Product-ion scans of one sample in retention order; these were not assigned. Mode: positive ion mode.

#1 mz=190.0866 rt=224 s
103.957(272) 128.014(529) 128.948(468) 129.032(498) 130.061(498) 131.054(786) 132.985(393) 146.057(483) 148.072(257) 154.045(574) 155.071(559) 166.020(423) 167.958(378) 174.054(634) 190.084(10000)

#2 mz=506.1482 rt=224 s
201.048(261) 227.071(261) 229.048(358) 229.087(1160) 230.055(276) 230.089(255) 251.067(4939) 252.069(370) 259.055(203) 259.097(3271) 260.100(304) 265.087(580) 269.080(789) 281.078(10000) 282.083(1345) 285.046(206) 299.089(1423) 300.094(355) 371.102(322) 393.102(228) 401.118(558) 402.120(213)

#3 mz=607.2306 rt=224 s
81.031(434) 125.058(495) 243.173(529) 244.175(203) 257.068(240) 280.132(255) 281.079(829) 345.242(1037) 346.240(724) 349.141(10000) 350.145(2720) 351.143(313) 386.104(477) 395.115(205)

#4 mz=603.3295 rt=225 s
81.031(792) 107.087(364) 125.058(1886) 143.067(239) 163.148(288) 183.099(432) 203.179(364) 210.072(208) 229.089(235) 243.172(2201) 244.175(526) 257.069(231) 259.096(568) 266.071(220) 281.077(1477) 327.155(591) 343.054(205) 343.220(258) 345.241(7002) 346.245(2432) 349.141(10000) 350.142(947) 361.061(205) 371.096(216) 379.078(220) 386.120(375) 453.165(254) 491.138(511)

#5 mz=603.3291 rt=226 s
81.030(710) 81.073(220) 125.057(1326) 183.096(306) 189.050(234) 203.181(292) 243.170(2942) 259.095(418) 266.072(335) 281.077(901) 285.039(303) 299.054(216) 299.088(339) 303.053(303) 327.152(767) 345.238(5884) 346.242(2546) 347.247(389) 349.086(313) 349.139(10000) 350.145(1678) 371.112(220) 379.078(220) 379.116(245) 386.108(367) 491.145(504)

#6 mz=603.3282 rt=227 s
81.030(861) 125.057(902) 147.121(350) 183.101(246) 243.171(2413) 244.172(469) 259.094(204) 280.131(237) 281.081(1244) 303.052(215) 327.156(229) 345.241(6138) 346.244(1073) 349.083(265) 349.140(10000) 350.143(756) 371.102(278) 386.101(441) 491.140(287)

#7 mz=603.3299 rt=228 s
81.031(1236) 125.057(1559) 183.100(452) 243.171(2539) 244.176(473) 272.070(223) 280.130(281) 281.075(1160) 282.084(210) 327.161(564) 343.227(344) 345.239(7051) 346.243(1437) 347.258(266) 349.094(318) 349.142(10000) 350.149(843) 361.054(242) 386.113(447) 387.116(328) 491.138(350) 491.651(205)

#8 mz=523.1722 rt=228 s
197.082(496) 198.086(391) 257.060(553) 259.093(820) 260.100(963) 265.033(372) 265.084(10000) 265.138(391) 266.090(3193) 267.100(3108) 267.155(457) 268.100(477) 272.088(505) 281.078(6978) 282.075(658) 283.085(457) 285.047(448) 287.121(372) 293.082(372) 294.994(391) 297.111(457) 299.081(934) 315.104(724) 321.060(496) 378.108(410) 387.117(762) 392.113(391) 401.123(534) 411.135(1382) 411.836(400) 420.149(696) 442.490(448) 498.496(457) 506.137(381) 507.507(734) 521.146(620)

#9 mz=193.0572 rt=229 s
82.072(1733) 98.094(1555) 101.939(1912) 107.087(1422) 123.080(1466) 128.948(3110) 131.063(1422) 132.004(1378) 133.100(1333) 134.018(2400) 135.118(1422) 136.047(1200) 141.015(1689) 141.063(1200) 142.044(1733) 143.026(2400) 149.991(1333) 152.028(9111) 155.083(2800) 161.035(10000) 162.037(1555) 169.022(1289) 169.976(1600) 170.036(6533) 170.212(1511) 171.043(1777) 176.049(1466) 177.128(1200) 178.025(1245) 179.046(5288) 180.070(2000) 184.045(2000) 185.059(2356) 189.051(1111) 193.057(7510)

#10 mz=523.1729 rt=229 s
203.185(314) 212.075(437) 229.086(782) 242.044(291) 257.060(598) 259.098(376) 260.088(330) 264.098(322) 265.083(10000) 266.088(2094) 267.041(713) 267.099(3044) 268.106(598) 273.085(345) 275.072(560) 281.078(6196) 282.083(851) 294.076(759) 296.130(338) 301.050(360) 315.107(291) 318.083(330) 320.971(360) 331.222(391) 339.132(330) 348.928(307) 363.955(353) 371.104(790) 386.108(544) 387.115(1066) 389.068(652) 402.114(368) 410.116(345) 411.128(851) 507.504(506) 521.144(522)

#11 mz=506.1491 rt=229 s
213.054(242) 229.049(227) 229.086(1024) 251.068(4243) 252.071(742) 259.096(3701) 260.099(757) 261.100(219) 265.085(532) 269.082(795) 281.079(10000) 282.083(1009) 299.090(1390) 401.113(777)

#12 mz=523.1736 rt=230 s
229.077(264) 239.001(230) 245.123(235) 265.084(10000) 266.084(1005) 267.099(2166) 279.068(264) 281.080(4299) 282.083(939) 297.128(323) 299.056(314) 299.091(767) 306.107(268) 315.102(423) 371.108(524) 380.104(272) 387.086(218) 395.117(310) 401.117(348) 405.119(444) 408.136(268) 411.135(419) 498.485(272) 520.460(205)

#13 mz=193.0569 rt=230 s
110.964(1102) 111.077(1417) 113.060(1378) 115.050(906) 120.076(1378) 124.034(1614) 128.950(1260) 129.023(1929) 133.063(787) 134.985(1497) 135.046(2874) 137.057(1181) 142.045(2401) 142.981(2166) 143.024(5396) 151.109(1339) 152.031(7246) 160.015(2126) 161.036(10000) 161.096(630) 162.024(1417) 166.094(1575) 167.036(1063) 170.042(6221) 178.058(1614) 179.049(5947) 183.083(1299) 186.059(1693) 193.058(3071)

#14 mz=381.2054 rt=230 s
125.038(550) 155.038(712) 161.036(793) 163.069(615) 187.041(1084) 189.091(712) 200.042(663) 215.107(1003) 220.032(534) 229.056(760) 229.077(728) 241.077(615) 244.108(550) 245.078(842) 257.078(2185) 258.068(971) 258.970(599) 259.094(1068) 266.071(2993) 267.098(647) 269.066(663) 271.097(1521) 275.039(599) 275.076(906) 277.102(550) 279.079(858) 298.128(566) 303.049(647) 313.144(10000) 314.149(2588) 319.154(615) 361.056(663) 365.088(842) 371.106(5986) 372.094(663) 372.112(793)

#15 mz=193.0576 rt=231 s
81.073(1331) 98.097(950) 98.956(950) 105.997(1141) 110.008(1064) 115.053(1216) 120.022(1559) 128.061(1406) 129.034(1216) 129.074(1521) 131.049(1368) 133.062(1597) 133.085(1293) 134.016(3232) 135.044(2357) 135.077(1597) 143.023(2966) 152.032(8062) 155.058(1597) 157.066(912) 161.036(10000) 165.069(950) 170.044(2053) 170.971(2395) 171.032(1064) 175.077(837) 178.056(2167) 179.018(1216) 179.046(4639) 185.021(1597)

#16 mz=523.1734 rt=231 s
124.033(344) 199.031(286) 229.086(656) 259.095(477) 265.085(10000) 266.089(1229) 267.099(3145) 268.110(497) 273.047(376) 280.134(452) 281.077(4207) 282.078(426) 283.087(433) 286.990(318) 288.068(325) 293.143(388) 298.137(280) 299.088(1388) 300.083(280) 306.108(439) 308.112(299) 315.106(490) 337.117(325) 358.153(286) 365.109(446) 371.095(376) 380.114(452) 387.107(516) 388.111(382) 408.128(726) 409.115(484) 411.140(388) 411.653(293) 412.155(350) 420.145(280) 507.499(337)

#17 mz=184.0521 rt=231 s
89.966(1732) 95.048(1378) 97.991(1260) 98.966(1456) 99.063(1221) 112.961(1221) 115.978(1221) 116.003(1378) 134.019(5356) 139.966(1181) 141.069(1771) 141.960(5552) 143.024(1339) 143.998(1181) 147.067(1378) 152.032(1614) 152.076(1339) 152.117(1771) 158.968(1221) 159.081(1181) 159.967(2205) 160.019(1181) 160.047(1614) 161.034(10000) 161.164(1929) 163.000(1969) 163.051(1260) 163.118(3662) 165.092(1378) 167.150(1299) 168.056(1732) 170.042(6455) 173.047(2323) 178.056(1614) 179.045(3503) 182.050(3188)

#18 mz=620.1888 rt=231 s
200.951(2681) 204.055(3188) 239.039(2827) 248.912(4348) 249.962(2971) 257.062(2827) 259.090(4275) 268.993(3044) 278.071(4639) 287.072(2754) 298.048(4856) 303.061(2754) 305.087(4492) 313.134(6230) 321.141(3262) 330.896(3188) 334.119(2898) 361.238(9565) 367.009(3115) 371.038(3333) 373.234(2754) 379.088(3188) 383.077(2898) 392.127(3550) 393.127(4709) 393.165(3115) 393.293(3115) 401.118(10000) 410.123(5869) 411.652(3479) 441.145(3115) 505.896(2681) 506.171(2971) 506.652(6304) 540.010(3984) 579.107(2681)

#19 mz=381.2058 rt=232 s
84.959(1029) 143.026(659) 177.017(1029) 181.069(521) 201.055(535) 209.079(521) 215.075(796) 217.057(604) 225.992(672) 229.082(905) 245.083(809) 248.065(741) 253.084(714) 256.079(727) 257.063(1577) 257.077(1852) 258.067(988) 259.095(1467) 264.057(686) 266.070(988) 267.081(809) 269.094(645) 271.095(2441) 275.075(1934) 279.075(549) 285.040(823) 303.054(960) 313.142(10000) 314.142(2593) 323.101(521) 335.074(604) 339.093(562) 361.072(754) 362.110(823) 371.105(4663) 381.203(1331)

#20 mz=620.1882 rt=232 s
132.989(1567) 191.938(2015) 211.004(1418) 214.054(1680) 227.929(1604) 229.085(4180) 243.935(1493) 259.096(6416) 259.166(1791) 272.075(2576) 281.072(3469) 286.087(1493) 287.074(2537) 291.120(2239) 297.074(2201) 315.053(2388) 331.952(2649) 343.042(1791) 351.092(1716) 361.203(1493) 386.114(5225) 391.669(1604) 392.321(1530) 393.967(1418) 397.136(2874) 401.109(4478) 406.676(1604) 410.125(2126) 430.165(1493) 431.055(1716) 478.011(1680) 485.194(1604) 506.147(10000) 507.149(3918) 540.011(2313) 583.319(1455)

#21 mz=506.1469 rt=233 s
229.088(944) 251.069(3823) 252.072(417) 259.096(2385) 260.099(577) 265.083(681) 269.076(536) 281.041(269) 281.080(10000) 282.083(1121) 299.086(1890) 300.086(275) 401.120(226)

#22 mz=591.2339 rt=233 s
81.031(910) 99.083(466) 125.057(603) 178.066(535) 203.188(500) 218.998(455) 229.083(978) 243.175(1627) 259.096(853) 261.179(455) 265.083(1683) 266.069(694) 266.097(603) 268.089(466) 271.091(546) 281.079(1514) 307.154(500) 331.221(899) 332.239(444) 333.077(785) 333.278(831) 335.128(978) 337.126(591) 345.247(887) 346.241(478) 349.142(10000) 350.146(2856) 363.077(500) 363.117(489) 365.116(967) 366.133(500) 371.103(1638) 372.109(535) 376.092(444) 432.980(489) 476.140(2104)

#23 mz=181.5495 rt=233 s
75.110(1990) 80.898(547) 81.033(2040) 97.968(3481) 122.951(2686) 123.041(1592) 131.975(1094) 133.852(746) 133.924(2040) 137.098(1592) 141.017(3035) 141.960(5371) 143.005(1343) 143.023(3682) 155.086(1244) 156.108(1940) 158.970(1642) 159.014(2090) 159.040(3582) 159.973(6021) 160.022(1891) 162.942(1244) 163.092(1841) 168.043(2537) 168.089(1692) 170.047(2438) 173.991(1741) 177.046(10000)

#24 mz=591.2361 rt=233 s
95.086(663) 107.087(473) 147.118(533) 183.082(521) 225.035(497) 229.085(1195) 233.992(568) 243.172(592) 248.060(734) 265.082(2461) 267.031(793) 267.096(876) 267.125(485) 275.072(817) 278.035(497) 291.064(521) 329.237(450) 331.226(639) 333.030(497) 335.877(663) 337.100(497) 345.242(1573) 346.239(710) 349.143(10000) 350.142(1373) 360.159(544) 366.114(852) 367.134(568) 371.107(2213) 372.118(852) 380.104(781) 390.153(461) 424.029(544) 476.139(1373) 477.161(497) 539.975(461)

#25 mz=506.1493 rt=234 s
123.080(225) 189.056(219) 229.053(262) 229.086(531) 251.066(5254) 252.072(577) 259.096(3945) 260.099(502) 261.107(213) 265.088(401) 269.074(998) 270.072(274) 281.078(10000) 282.084(1021) 299.089(1805) 300.095(260) 401.108(283)

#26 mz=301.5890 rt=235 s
99.044(1647) 107.084(1205) 149.067(2410) 164.978(1405) 167.100(1285) 175.042(2651) 201.053(3333) 202.054(1366) 209.120(1205) 212.050(1165) 213.060(1085) 227.127(1606) 229.087(1486) 230.093(1887) 231.103(1085) 232.108(2932) 232.976(1486) 234.101(1405) 239.128(1205) 243.104(1566) 244.070(1366) 259.059(1165) 259.096(2089) 260.090(1768) 263.049(1445) 266.049(1887) 267.040(1927) 272.062(4338) 275.062(2208) 279.147(1807) 281.071(3213) 288.081(1326) 290.081(10000) 291.104(1927) 293.033(1205) 300.082(1847)

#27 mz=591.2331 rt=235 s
107.088(451) 125.057(472) 132.990(493) 163.145(633) 183.102(569) 205.011(472) 227.038(483) 243.173(493) 248.057(955) 248.950(569) 257.043(451) 257.064(837) 265.075(515) 266.068(1384) 267.102(536) 285.041(708) 290.085(569) 331.224(740) 337.101(558) 345.240(1309) 349.096(751) 349.142(10000) 350.145(1803) 351.139(751) 361.027(440) 361.228(773) 363.176(451) 365.102(708) 367.149(515) 371.105(1277) 372.107(729) 393.134(590) 476.130(1931) 477.132(622) 486.183(644) 550.431(590)

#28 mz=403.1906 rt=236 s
163.158(1404) 195.017(1489) 198.067(1489) 203.057(1404) 211.079(1234) 225.052(1702) 229.085(1489) 237.047(1277) 254.077(1362) 257.257(1404) 264.074(2468) 266.067(3235) 267.028(1234) 268.119(2128) 273.043(1362) 274.923(1489) 285.043(2808) 292.005(1404) 297.044(1873) 301.035(1915) 301.114(1404) 327.108(1404) 331.132(1362) 334.121(4426) 335.128(10000) 345.257(1702) 362.092(1873) 371.114(6299) 372.114(1362) 378.047(1873) 379.040(2042) 380.101(1958) 385.116(1915) 386.094(3022) 394.114(2681) 403.193(9062)

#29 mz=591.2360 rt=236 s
81.030(1414) 125.055(1260) 132.986(591) 147.116(463) 163.152(707) 210.082(540) 229.089(964) 230.090(823) 243.171(2159) 248.057(501) 259.099(1016) 262.184(475) 265.081(2006) 267.055(565) 312.252(514) 331.224(1105) 337.108(540) 343.152(514) 345.243(1569) 346.234(1646) 349.141(10000) 349.194(501) 349.236(514) 350.143(2583) 358.125(540) 359.219(540) 360.105(565) 361.242(565) 363.101(553) 371.064(643) 371.104(3523) 380.118(810) 424.170(475) 476.134(3201) 477.135(784) 477.686(565)

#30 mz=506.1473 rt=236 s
189.052(234) 227.069(231) 229.087(1246) 244.072(244) 245.120(224) 251.068(5615) 252.073(559) 259.096(3284) 260.102(609) 265.083(630) 269.079(601) 281.078(10000) 282.081(1059) 299.090(2098) 401.112(298)

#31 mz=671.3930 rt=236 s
125.057(970) 163.148(256) 229.086(307) 243.172(673) 244.176(407) 327.150(237) 343.219(272) 345.242(4177) 346.244(1659) 347.245(250) 349.141(10000) 350.145(1986) 351.135(272) 351.182(263) 401.124(218) 426.139(461)

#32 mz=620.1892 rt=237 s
127.009(2255) 141.018(4045) 229.084(3584) 248.912(2773) 257.062(3352) 258.051(2659) 259.100(4045) 272.066(3931) 281.074(5547) 289.944(2773) 293.099(2369) 305.084(2369) 313.141(2369) 361.231(3584) 362.234(2428) 368.088(3237) 371.110(2312) 376.111(2485) 377.108(2832) 384.117(2947) 385.817(2428) 386.108(10000) 390.142(2428) 393.116(2428) 393.297(2773) 401.114(6763) 402.118(2600) 402.668(3005) 408.983(2369) 491.148(5493) 491.186(2485) 505.890(2947) 506.147(7920) 506.653(7109) 537.095(2428) 617.216(2485)

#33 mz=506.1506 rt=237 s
229.085(1406) 251.069(3384) 252.071(403) 259.095(2189) 260.101(806) 265.085(680) 269.076(824) 281.079(10000) 282.083(1265) 299.089(1703) 300.092(266)

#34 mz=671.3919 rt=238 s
81.030(850) 125.056(873) 126.060(232) 183.099(568) 243.173(685) 345.240(4429) 346.243(2179) 349.142(10000) 350.146(2092) 367.146(225) 384.801(201) 401.122(222) 405.110(296) 426.137(255) 435.139(272)

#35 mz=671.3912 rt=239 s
81.030(720) 107.086(350) 125.058(733) 133.100(285) 163.146(301) 183.102(439) 203.181(429) 243.172(737) 306.101(246) 327.164(331) 345.239(5308) 346.240(1293) 347.244(298) 349.142(10000) 350.147(1886) 351.152(580) 367.151(272) 402.119(304) 429.121(298) 435.131(285)

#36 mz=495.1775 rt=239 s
149.014(316) 163.138(351) 172.906(291) 191.060(282) 203.184(308) 213.057(462) 248.056(299) 251.068(1780) 252.071(376) 257.071(496) 259.095(744) 265.084(10000) 266.063(488) 266.085(539) 267.048(556) 267.100(3267) 268.103(1061) 269.092(479) 270.085(282) 272.076(334) 274.061(282) 280.085(590) 285.043(325) 288.080(530) 297.099(342) 297.167(359) 303.051(308) 306.117(282) 307.099(299) 333.060(308) 335.147(308) 369.103(334) 380.140(334) 386.108(316) 387.116(590) 402.102(376)

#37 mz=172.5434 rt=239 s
97.985(1608) 98.066(1407) 104.011(1055) 130.063(1306) 132.002(10000) 134.019(2010) 139.045(1055) 141.993(1356) 143.026(1658) 149.000(2312) 150.013(9146) 151.015(1508) 152.037(2764) 161.036(2915) 170.036(2362)

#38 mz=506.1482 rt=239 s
229.086(765) 251.067(4114) 252.072(897) 259.096(2776) 260.100(533) 265.083(375) 269.076(699) 280.131(211) 281.079(10000) 282.080(920) 299.092(1704)

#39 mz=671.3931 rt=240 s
81.031(381) 81.069(205) 125.054(758) 163.148(214) 203.180(354) 243.171(826) 244.179(482) 330.107(235) 333.058(235) 345.240(4268) 346.246(1160) 349.141(10000) 350.144(1686) 429.126(226) 441.160(345) 658.210(202)

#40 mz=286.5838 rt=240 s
90.975(1744) 121.103(981) 151.023(899) 166.996(709) 175.020(1008) 185.032(981) 185.055(1144) 187.041(681) 198.098(981) 204.134(1254) 208.973(872) 213.051(2397) 213.183(1226) 216.070(1144) 217.067(899) 227.072(872) 228.042(845) 229.085(6187) 230.046(981) 230.083(845) 238.947(899) 244.042(872) 245.065(1417) 248.059(899) 248.839(1663) 251.074(1417) 257.074(1471) 257.270(927) 258.068(872) 266.070(10000) 269.007(927) 273.059(1281) 274.088(1853) 275.072(9893) 276.074(845) 285.039(1444)

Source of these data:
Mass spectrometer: maXis 4G
Study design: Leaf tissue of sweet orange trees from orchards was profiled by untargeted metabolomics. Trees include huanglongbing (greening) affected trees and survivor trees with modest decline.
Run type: blank
Method: maXis 4G LC-MS
Dataset: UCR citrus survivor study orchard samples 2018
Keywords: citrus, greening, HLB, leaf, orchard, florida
